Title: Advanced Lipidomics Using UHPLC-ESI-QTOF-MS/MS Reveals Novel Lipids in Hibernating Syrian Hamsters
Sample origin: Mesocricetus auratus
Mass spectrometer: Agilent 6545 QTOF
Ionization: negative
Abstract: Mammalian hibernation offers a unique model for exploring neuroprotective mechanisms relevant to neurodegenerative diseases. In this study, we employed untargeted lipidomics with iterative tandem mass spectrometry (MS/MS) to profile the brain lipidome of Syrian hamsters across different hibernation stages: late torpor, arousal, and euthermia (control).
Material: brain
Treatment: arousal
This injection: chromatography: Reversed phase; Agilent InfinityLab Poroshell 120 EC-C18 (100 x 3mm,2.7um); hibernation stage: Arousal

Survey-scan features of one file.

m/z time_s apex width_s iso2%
582.377 207 1.4e4 3 8
255.232 212 1.9e5 7 2
269.248 212 5.5e4 4 2
397.274 212 6.4e3 4 -
389.292 212 1.7e6 4 3
349.275 212 4.5e4 4 4
480.309 212 2.8e4 4 5
365.246 212 1.7e4 4 35
375.272 212 9.0e3 4 49
277.184 212 5.8e3 4 8
585.509 213 6.1e3 5 9
415.306 214 8.4e3 3 -
307.264 215 1.2e5 5 2
357.279 218 9.5e3 3 -
415.306 221 3.5e4 4 -
295.263 221 1.7e4 5 -
223.027 224 2.0e4 3 9
396.217 224 1.5e4 3 6
313.077 224 1.4e4 3 12
239.059 224 1.1e4 3 -
165.040 225 6.1e3 3 10
403.306 229 9.2e3 4 7
333.279 232 4.7e4 3 3
464.314 233 7.4e3 4 -
403.306 236 3.5e4 3 4
283.265 238 3.5e6 4 2
365.267 238 2.7e4 4 3
447.270 238 8.8e3 4 -
567.535 238 6.8e3 2 9
381.247 239 8.5e3 4 54
386.327 241 6.8e3 3 -
359.295 242 4.9e4 4 3
309.280 245 7.6e5 4 2
391.282 245 6.4e3 4 -
399.311 249 7.1e4 4 4
940.000 251 2.2e4 208 -
417.322 251 1.1e6 3 3
393.277 251 3.1e4 3 35
377.306 251 1.4e4 3 4
641.571 251 1.0e4 4 10
613.540 252 6.4e3 4 11
223.028 258 8.5e4 3 -
239.059 258 5.2e4 3 12
313.077 258 2.9e4 3 18
224.028 258 1.4e4 3 -
378.310 258 1.2e4 5 -
297.046 258 8.5e3 3 18
225.025 258 8.5e3 3 -
417.324 259 4.9e6 4 5
393.277 259 1.1e5 4 32
335.295 259 3.6e4 4 3
165.040 259 2.6e4 3 8
141.016 259 1.6e4 245 -
641.571 259 1.3e4 6 11
277.184 259 1.2e4 4 6
149.009 259 1.1e4 3 9
325.183 259 1.1e4 6 8
311.168 259 9.5e3 5 7
291.199 259 9.2e3 4 -
723.595 259 8.5e3 3 13
339.199 259 8.2e3 5 6
423.309 259 6.9e3 4 -
403.304 259 1.6e4 4 34
441.264 259 1.5e4 4 17
425.305 259 1.3e4 3 5
613.540 259 9.4e3 6 9
419.263 259 8.0e3 5 9
305.215 259 7.5e3 4 6
377.306 260 5.0e4 5 -
100.933 260 2.0e4 185 -
437.273 260 6.6e3 5 -
459.326 262 1.0e4 41 8
297.279 263 1.7e4 4 3
443.337 264 1.4e4 3 6
323.294 268 8.1e3 3 -
431.337 281 9.3e3 4 5
401.326 287 7.4e3 4 -
311.295 287 3.9e4 4 2
223.028 289 6.1e4 3 10
239.059 289 3.6e4 3 14
313.077 289 1.4e4 3 14
165.040 289 1.2e4 4 12
337.311 292 9.1e4 4 3
445.353 296 1.5e4 4 7
112.985 301 6.2e3 172 -
1063.027 302 1.2e4 4 -
1074.017 302 7.9e3 4 -
363.326 303 1.6e4 4 6
445.353 305 1.5e5 4 5
471.368 309 6.0e3 4 -
940.000 316 2.3e4 171 -
351.326 319 1.7e4 4 5
928.470 326 6.4e3 5 -
223.028 327 5.3e4 4 -
239.059 327 3.3e4 4 13
313.077 327 1.5e4 4 17
224.028 327 8.7e3 4 -
165.040 327 8.3e3 4 10
894.204 327 7.1e3 4 64
225.025 327 6.2e3 4 -
